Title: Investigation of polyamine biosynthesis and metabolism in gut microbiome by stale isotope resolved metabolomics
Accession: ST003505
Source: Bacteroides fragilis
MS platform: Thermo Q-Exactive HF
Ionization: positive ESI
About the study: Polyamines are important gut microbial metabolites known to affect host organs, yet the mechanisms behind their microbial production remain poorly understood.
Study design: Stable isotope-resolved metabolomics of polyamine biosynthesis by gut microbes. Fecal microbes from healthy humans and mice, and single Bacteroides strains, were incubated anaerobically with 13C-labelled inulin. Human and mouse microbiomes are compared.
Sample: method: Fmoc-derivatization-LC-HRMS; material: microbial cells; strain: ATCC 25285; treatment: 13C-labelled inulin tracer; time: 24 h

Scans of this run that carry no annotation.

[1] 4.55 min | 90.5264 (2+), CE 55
52.2411 7
56.9656 49
60.0454 7
60.9753 10
62.3775 8
65.0394 13
65.8489 9
65.8509 10
66.6292 8
68.9529 100
72.9379 18
76.5157 7
77.5538 9
77.8809 7
81.1349 9
87.0047 28
103.1243 8
113.9642 38
114.9675 8
115.8681 7
115.9644 10
131.9741 11

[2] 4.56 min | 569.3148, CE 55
70.0659 17
130.0660 12
264.1966 8
304.8751 11
435.7582 9
569.3149 100

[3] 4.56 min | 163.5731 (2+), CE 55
53.0394 6
56.9657 69
70.0659 27
79.0550 17
80.9319 12
80.9458 25
91.0548 49
92.0263 6
95.0498 51
97.0081 11
98.9562 10
103.0548 11
105.0340 14
105.0452 9
109.0763 13
116.9666 87
117.9664 6
120.0811 10
121.9582 18
124.0416 7
124.5518 9
129.0522 7
129.5535 6
133.0286 78
135.0443 100
136.0474 7
138.0573 18
138.5591 9
139.9823 58
160.0524 10
161.0698 11
165.1389 17
169.0572 7
181.0444 6
199.0549 9
199.1230 6

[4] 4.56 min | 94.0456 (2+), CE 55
53.0395 9
55.0552 10
56.9656 7
65.1512 7
65.8645 7
65.9190 7
67.0550 27
68.5520 7
68.6559 7
71.0299 10
71.4637 8
74.4554 7
74.5176 7
80.9320 15
81.9968 9
82.4767 10
90.5315 21
91.0017 58
91.0549 17
91.4820 29
92.0003 22
99.5364 9
100.4874 8
102.5097 21
104.9084 18
105.0451 8
121.9582 56
123.9551 16
130.9585 46
132.9553 17
148.9691 100
149.9726 7
150.9660 28
158.8530 8
166.9797 8
171.9851 18

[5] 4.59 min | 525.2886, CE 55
60.9140 18
70.0659 34
75.0859 15
122.0550 17
123.8629 14
141.8655 18
179.0856 18
277.3477 14
328.3615 15
367.3955 16
453.5045 17
525.2867 100

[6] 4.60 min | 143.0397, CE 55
55.0728 9
56.9656 14
60.9874 28
78.9977 31
84.9604 19
97.0082 100
102.0136 10
102.0416 9
120.0240 84
138.0345 66

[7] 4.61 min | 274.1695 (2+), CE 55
51.2804 18
51.3342 17
53.3308 17
54.6165 18
56.6363 29
58.7320 21
58.7394 18
58.7557 22
65.8108 17
68.0612 16
70.0660 21
71.3575 18
71.8204 16
72.0816 57
73.0292 21
74.0178 18
74.3629 18
86.0971 100
91.0551 37
97.0084 20
103.0548 34
114.0917 27
120.0810 25
123.1172 25
129.1023 20
130.0657 33
134.0398 19
145.0503 26
167.2466 16
181.0764 30
190.0663 24
202.0655 39
218.0975 25
348.3011 20
352.8987 22
375.0239 17

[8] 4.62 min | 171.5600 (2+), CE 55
55.0551 11
56.9656 37
57.0344 9
70.0659 14
72.0451 51
78.9977 26
83.0863 20
84.9603 15
89.0716 31
91.0549 18
97.0082 100
102.0135 8
107.9509 7
109.0763 8
109.1016 11
117.0339 7
117.0704 8
120.0238 43
121.9584 10
129.0519 14
130.0081 24
130.0652 10
130.9583 7
130.9668 9
137.0493 9
138.0571 30
138.5589 7
139.0183 10
143.0731 9
144.0809 71
148.0187 17
148.9690 10
148.9771 10
160.0522 33
169.0574 14
171.5603 10

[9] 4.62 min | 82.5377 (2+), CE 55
51.6721 2
55.0551 10
56.9656 54
58.5056 4
58.7825 2
59.5222 5
62.0248 5
65.6924 2
65.7896 2
67.5107 13
71.0299 100
71.3103 2
71.5320 3
72.0289 10
76.5162 8
77.0093 3
77.4982 3
78.4688 2
79.0187 2
80.0351 26
80.0585 2
80.9323 6
82.5377 19
92.0434 2
94.9554 3
100.0249 27
100.9395 2
101.0257 3
118.0355 6
121.9587 6
123.0409 4
124.4406 2
124.5486 3
130.9585 3
148.9696 4
161.9931 2

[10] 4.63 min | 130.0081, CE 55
60.9873 7
78.9977 25
88.1128 4
97.0082 100
102.0137 3
103.0547 2
120.0239 23
125.0028 2
130.0084 1

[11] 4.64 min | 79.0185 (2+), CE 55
54.2572 1
56.9657 29
58.3726 1
58.5054 2
60.0453 2
60.9873 3
63.1457 1
65.3189 1
67.5107 5
68.1752 1
68.2175 1
68.2575 1
76.5159 7
79.0187 2
79.0218 3
83.1937 1
85.5211 2
88.0239 2
90.9482 1
95.0497 6
97.0082 100
102.0135 1
111.0237 1
113.9641 3
120.0240 15
125.6640 1

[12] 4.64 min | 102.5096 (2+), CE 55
60.9873 10
78.9977 34
97.0081 100
120.0239 19
143.0398 1

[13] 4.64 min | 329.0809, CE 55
56.9656 9
70.0659 4
81.0706 3
84.0814 4
84.9604 23
102.9706 5
129.0184 5
130.0653 3
144.0809 3
145.0498 3
154.0178 19
160.0551 8
169.0048 9
172.0282 20
177.0224 14
181.0439 10
187.0157 3
190.0391 4
195.0329 5
199.0548 24
201.0815 7
217.0540 5
222.0708 4
227.0339 5
231.0694 6
246.0805 5
249.0790 3
274.0741 3
277.1126 4
283.0760 6
284.1552 9
292.0861 5
301.0862 100
302.0892 4
319.0968 47
324.1025 13

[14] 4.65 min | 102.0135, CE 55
60.9873 11
78.9977 32
97.0081 100
102.0136 2

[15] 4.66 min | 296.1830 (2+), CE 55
56.9656 13
61.0646 11
65.8355 11
68.5107 11
68.5150 12
69.0707 13
70.0658 23
73.0292 45
77.4931 14
77.5955 13
81.0706 21
84.0814 20
84.9604 100
86.0969 14
89.0603 48
102.9707 19
105.0703 11
120.0810 22
123.1173 15
125.0701 12
138.0350 17
145.0497 16
148.0186 15
148.0549 15
151.0864 12
166.0291 18
177.0226 18
195.0343 12
202.1075 24
202.3721 48
202.3843 44
231.1844 12
286.1169 12
304.8683 53
305.1386 13
523.0261 11

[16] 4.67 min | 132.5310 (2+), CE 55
50.7216 10
51.2267 11
58.5767 11
69.0706 14
71.1629 12
73.2361 12
77.0688 11
77.3451 13
77.4344 11
77.7485 11
78.9978 22
80.7528 11
82.6957 11
82.9290 36
86.0971 51
88.2181 12
95.0496 21
97.0081 100
99.0038 46
100.9395 14
103.9118 15
104.9082 92
105.0339 15
105.0705 41
115.0547 12
117.0577 32
119.8954 19
120.0239 13
122.0196 75
123.9551 25
130.0656 17
145.0353 14
175.9435 13
208.3905 12
223.3982 12
230.7344 13

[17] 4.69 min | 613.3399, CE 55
56.9572 17
60.9429 23
70.0658 26
73.9791 17
102.0826 17
108.0340 18
110.9277 19
140.0812 19
235.1228 17
516.3618 19
613.3397 100

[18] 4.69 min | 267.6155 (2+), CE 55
56.9657 15
60.8990 11
63.1869 13
69.0706 19
70.0660 56
71.1373 12
71.2461 12
72.0815 68
73.0291 22
74.2511 11
77.5201 12
84.0451 24
84.0813 18
85.8501 11
86.0971 17
89.0602 17
93.0706 20
120.0811 12
130.0653 12
136.0614 13
138.0343 100
138.0576 13
143.1499 11
145.0493 17
183.8899 11
185.0714 18
193.1341 12
206.9253 34
223.0868 14
224.0877 13
234.9518 11
240.0805 54
243.0297 15
248.2367 14
301.0864 23
304.8713 20

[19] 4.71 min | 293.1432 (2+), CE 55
56.9656 17
57.6279 15
65.6876 15
68.3801 19
71.1539 15
71.2142 16
71.3951 15
73.0289 14
79.0548 19
81.0704 34
84.0814 28
99.0445 22
102.0918 21
103.0548 15
120.0808 24
123.1171 28
130.0652 24
145.0496 28
152.0595 15
160.0549 44
163.0277 51
175.7950 16
177.0218 22
189.0435 19
201.7019 15
202.1075 35
202.8266 100
207.0538 53
220.0552 32
233.0700 44
251.0798 16
264.9961 15
269.1071 18
277.0953 37
304.8607 26
304.8815 43

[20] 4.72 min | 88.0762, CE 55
65.9396 1
65.9980 1
67.0782 1
67.9526 1
68.9248 1
70.0657 1
88.0763 100

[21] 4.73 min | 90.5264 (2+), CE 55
56.9656 19
61.4815 4
62.4629 4
65.0394 10
68.3246 3
68.3497 4
68.4273 5
68.4296 4
68.4999 4
68.5210 4
68.9528 100
72.9380 9
75.9789 4
76.0392 3
76.5158 4
77.4113 3
87.0047 8
88.2884 3
88.4964 3
105.5365 8
109.9419 4
113.9640 19
115.9640 7
125.9022 3
131.9744 8
152.0306 3

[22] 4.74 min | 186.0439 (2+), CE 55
56.9656 88
57.0708 13
69.0707 15
70.0658 41
72.0451 17
81.0706 15
84.9604 21
86.0970 63
88.0223 22
91.0548 19
97.0081 34
98.0206 73
98.0606 16
103.0547 31
105.0703 28
107.0258 100
112.1124 13
118.5337 25
121.0080 16
121.0233 32
129.0704 15
130.0652 20
139.0182 19
140.1071 20
140.1436 57
152.0653 28
161.0703 32
163.0546 18
165.1393 39
174.9852 45
176.0134 17
177.0225 50
181.0651 39
195.0335 17
204.8688 24
304.8816 16

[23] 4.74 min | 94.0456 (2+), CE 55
50.6073 5
54.4348 5
55.9529 5
67.0551 24
68.4388 5
71.0572 6
71.2607 5
71.3109 6
74.3142 5
74.3277 5
80.9321 11
82.4767 10
90.5315 11
91.0018 47
91.0546 9
91.4818 7
100.0068 8
100.4871 9
102.5096 18
103.5080 11
104.9082 11
105.0451 9
105.3049 5
114.4976 6
121.9582 48
123.9551 14
130.9585 55
132.9553 20
139.9687 10
148.9690 100
150.9659 35
171.9850 17
173.9819 8
178.9611 5
184.2973 5
185.8665 6

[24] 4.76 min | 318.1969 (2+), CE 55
54.5103 13
54.5625 13
57.0895 12
58.0423 15
58.6688 15
58.6967 11
60.8786 18
60.9248 18
68.4196 13
70.0661 61
70.5361 14
71.1353 13
73.0290 64
74.3025 17
77.4058 12
80.7115 12
81.0708 25
84.3254 14
89.0603 84
98.7450 14
111.6501 13
116.0712 17
120.0813 32
121.6672 18
123.1172 20
130.0654 100
145.0499 32
170.0611 22
202.1078 31
262.6248 14
284.9846 15
347.4972 14
398.5452 14
402.5898 14
405.8491 15
590.3455 15

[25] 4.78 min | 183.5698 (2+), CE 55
56.9656 75
70.0659 39
84.9603 14
91.0548 67
103.0547 14
105.0339 20
109.0764 17
112.5336 7
113.9639 8
115.0366 8
117.0336 10
124.0416 26
124.5518 16
126.0390 15
129.0518 47
130.0654 21
132.0810 7
137.0493 19
138.0571 100
138.5491 16
140.5596 10
146.0545 11
149.5651 23
151.0468 11
154.9075 91
159.0444 14
160.0520 77
160.5537 10
167.0381 9
169.0573 39
169.8946 23
171.5599 33
177.0225 10
179.0555 9
199.1230 13
211.0389 7

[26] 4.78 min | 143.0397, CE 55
56.9657 13
60.9873 17
78.9978 33
84.9604 15
91.0550 9
97.0081 100
120.0239 98
138.0343 54

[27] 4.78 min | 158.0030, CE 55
60.9873 3
78.9977 37
97.0081 100
106.9924 40
120.0239 8
125.0028 58
130.0083 4
148.0185 4

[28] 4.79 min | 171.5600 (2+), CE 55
55.0550 15
56.9656 56
57.0343 10
70.0658 19
72.0452 92
78.9977 25
83.0862 28
84.9603 14
89.0716 52
91.0548 41
97.0081 96
109.9589 10
117.0702 10
120.0239 41
121.9582 19
124.0416 15
124.5518 11
129.0519 21
130.0081 25
130.0651 13
130.9582 15
130.9666 11
137.0489 12
138.0571 47
139.0182 11
143.0732 16
144.0809 100
148.0187 31
148.9689 18
148.9771 15
160.0519 36
169.0573 17
171.5600 10
199.1230 10
206.0159 10
304.8753 11

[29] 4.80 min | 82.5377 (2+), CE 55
55.0551 15
56.9656 67
58.9987 3
59.5219 5
60.9584 3
62.0246 8
63.9295 3
65.7442 3
65.7826 3
67.0424 3
67.5106 8
71.0298 100
71.2131 3
71.5302 8
72.0286 10
76.5159 9
78.0375 3
79.0184 5
80.0351 22
80.5353 3
80.9320 4
81.0339 3
82.5378 30
88.0236 3
91.5427 4
94.0457 3
100.0249 33
101.0256 4
107.9427 3
118.0351 6
121.9581 12
123.0405 5
123.9548 5
130.9585 9
148.9689 9
150.9659 5

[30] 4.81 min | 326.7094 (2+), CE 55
63.1791 10
65.7373 11
70.0658 35
72.0815 22
73.0291 37
77.3553 11
79.5097 11
81.0704 15
84.0814 15
85.2203 11
86.0971 20
89.0603 100
91.0547 15
98.6302 10
125.0024 12
130.0651 13
145.0497 17
160.0550 23
172.6346 10
178.0775 11
178.3822 11
179.0867 61
180.0890 99
182.0813 11
185.0713 15
186.0348 13
202.1073 13
203.9489 33
208.0548 20
229.9828 10
272.3638 10
298.1134 11
304.8798 28
318.0954 11
374.3699 11
532.0430 12

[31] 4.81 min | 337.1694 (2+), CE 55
58.6821 18
81.0704 41
84.0814 39
84.9602 54
86.0970 34
92.9068 18
99.0449 20
100.9916 19
101.0238 19
119.0018 40
120.0811 23
122.0546 24
123.1170 46
130.0652 18
139.0516 19
145.0496 56
161.0645 20
163.0281 100
174.0726 37
179.0854 23
180.0893 26
181.0923 30
189.0434 39
196.0858 38
202.1079 42
207.0543 98
218.0986 27
230.0703 18
233.0696 78
251.0802 60
277.0957 51
287.1271 19
301.7147 20
304.8760 22
321.1202 17
418.1631 18

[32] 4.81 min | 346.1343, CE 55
70.0659 3
81.0706 3
84.0815 4
91.0548 2
130.0654 4
132.0239 3
142.0446 2
145.0496 5
148.0549 2
158.0394 6
159.0472 23
160.0550 100
164.0500 8
178.0657 5
182.0633 2
183.0711 12
202.1077 3
208.0551 2
231.0558 3
234.0703 2
241.0919 3
248.0858 2
259.1023 23
260.0865 4
277.1130 50
278.0975 3
278.1164 3
287.0975 6
295.1235 14
300.1295 3
305.1078 40
306.1112 2
323.1183 98
324.1217 7
328.1240 5
346.1345 12

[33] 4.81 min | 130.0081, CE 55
60.9873 9
71.9300 1
78.9977 26
88.1128 3
97.0081 100
102.0136 2
103.0547 2
120.0239 22
125.0026 1

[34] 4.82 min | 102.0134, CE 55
60.9873 11
78.9977 31
97.0081 100
102.0135 2

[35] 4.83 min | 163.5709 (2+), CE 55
56.9656 52
70.0659 25
79.0549 17
80.9320 8
80.9457 22
91.0549 55
92.0262 7
95.0497 50
97.0082 8
103.0548 25
105.0340 14
105.0452 11
107.0258 9
107.0860 8
109.0765 8
116.9666 72
120.0810 22
121.0845 17
121.9582 19
124.0416 12
124.5518 8
129.0520 14
130.0654 9
133.0286 73
135.0443 100
138.0574 22
138.5586 10
139.9824 49
149.5652 11
160.0522 12
177.0224 11
181.0440 17
199.0547 22
199.1232 7
203.6249 14
304.8752 9

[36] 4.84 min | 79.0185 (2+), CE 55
53.0031 1
53.0394 1
56.9656 34
58.5055 1
60.0452 2
60.9873 7
65.7801 2
67.5107 4
68.4643 1
68.4704 1
71.1317 1
71.2082 1
71.2361 1
71.3175 1
72.9378 2
74.3222 1
76.5158 9
79.0188 2
83.5236 1
85.5210 3
88.0238 2
95.0497 5
97.0081 100
105.0452 2
113.9643 2
120.0239 15

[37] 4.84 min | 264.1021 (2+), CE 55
56.9656 39
65.7364 8
68.3930 10
70.0659 55
91.0550 17
99.0444 10
103.0548 9
116.0023 20
120.0812 64
125.0709 12
129.0517 15
130.0650 13
134.0126 26
138.0571 19
154.0737 13
160.0520 22
169.0575 10
172.0287 13
177.0226 100
185.0715 12
190.5615 9
192.0028 12
195.0330 45
199.0634 9
204.2673 17
204.2791 18
206.0841 60
207.0921 15
219.0920 10
223.0283 12
247.0868 39
301.0861 74
302.0888 9
304.8596 13
304.8784 17
319.0970 28

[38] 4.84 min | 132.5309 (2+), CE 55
54.0778 14
54.1926 13
56.9657 26
58.5575 15
65.7221 14
71.3114 17
74.1307 14
74.6048 16
78.9977 15
82.9288 40
86.0971 63
96.6393 16
97.0082 100
99.0037 62
100.9393 33
104.2673 16
104.9084 97
105.0702 28
106.8521 16
117.0576 43
119.8950 15
120.0238 19
122.0195 86
123.9550 34
204.7619 50

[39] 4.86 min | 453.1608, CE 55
61.0203 3
65.9029 3
66.8890 3
70.0659 13
80.9824 3
84.0815 3
86.0971 4
140.0342 3
143.8219 3
159.0471 9
160.0551 55
164.0500 4
178.0776 4
179.0860 5
180.0894 4
183.0712 6
202.1082 3
220.0552 3
220.1418 3
232.0646 4
234.0713 3
242.0248 3
259.1024 9
277.1133 34
287.0986 3
295.1239 8
304.8769 14
305.1075 37
323.1186 100
324.1223 6
346.1346 10
347.8733 3

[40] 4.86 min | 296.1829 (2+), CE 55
54.5739 19
55.1197 21
56.4850 18
56.5761 20
56.5917 17
57.6018 17
65.7427 18
65.8103 19
68.4504 22
68.5058 22
70.0660 31
71.2988 17
73.0291 22
81.0706 24
84.0813 31
84.9604 100
99.0445 23
120.0810 20
123.1172 19
137.0711 49
138.0344 19
140.9554 20
148.0186 56
166.0226 18
166.0291 94
166.0655 23
176.0869 19
179.8748 19
189.4641 23
196.6300 19
202.1081 25
206.5503 20
211.9025 22
218.1335 20
299.0621 20
353.0826 19
